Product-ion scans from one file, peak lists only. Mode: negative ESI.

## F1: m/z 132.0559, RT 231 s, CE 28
65.0135	16
103.0418	35
104.0496	32
130.0402	12
132.0558	999

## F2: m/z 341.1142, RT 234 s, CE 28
59.0129	204
89.0235	226
91.0391	999
249.0668	719

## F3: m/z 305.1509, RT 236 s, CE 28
59.0129	46
122.0603	71
136.0760	468
137.0601	116
138.0550	62
138.0917	109
148.0758	63
166.0864	99
174.0918	103
180.0659	360
182.0816	150
188.1075	135
209.0926	220
216.0774	281
218.1546	103
260.1048	94
261.1107	117
261.1607	999
262.1644	151
263.1768	84
287.1401	64
305.1512	436

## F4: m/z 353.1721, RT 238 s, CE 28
73.0285	151
108.0446	105
112.0395	340
124.0395	479
124.0758	343
134.0603	322
154.0867	272
166.0501	170
178.0502	149
198.0763	320
210.0767	269
243.1501	237
249.1240	110
261.1240	137
303.1348	131
335.1612	999
336.1642	189

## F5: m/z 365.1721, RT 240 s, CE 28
71.0131	120
124.0758	119
148.0396	407
150.0917	213
182.0818	153
194.0815	150
233.1660	121
245.1663	147
257.1658	492
258.1689	111
275.1767	129
319.1663	999
320.1699	218
335.1592	104
365.1708	259

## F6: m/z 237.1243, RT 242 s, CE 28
84.0446	32
112.0395	999
113.0428	46
237.1243	354

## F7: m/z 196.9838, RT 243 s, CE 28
68.9948	142
73.0286	13
80.9948	29
96.9591	9
112.0394	49
121.0286	8
130.9917	281
152.0347	9
164.0345	18
166.0504	14
195.0667	21
196.9837	999

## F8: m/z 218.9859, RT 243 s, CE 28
218.9858	999

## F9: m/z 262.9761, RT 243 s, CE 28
136.0759	726
137.0794	75
138.0551	71
196.9839	45
218.9857	999
219.9888	48
261.1605	173

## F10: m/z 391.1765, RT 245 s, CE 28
277.1227	999
391.1771	780

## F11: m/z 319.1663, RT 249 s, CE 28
71.0129	57
73.0285	206
122.0603	120
136.0761	117
138.0553	97
138.0915	70
150.0916	86
162.0553	338
168.9885	80
194.0817	238
196.0609	183
202.1231	165
245.1293	522
246.1326	80
255.1139	101
257.1290	136
257.1653	222
275.1393	70
275.1760	58
287.1401	709
288.1432	114
319.1659	999

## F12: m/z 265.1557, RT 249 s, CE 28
114.0915	752
150.0552	426
167.0819	764
265.1552	999
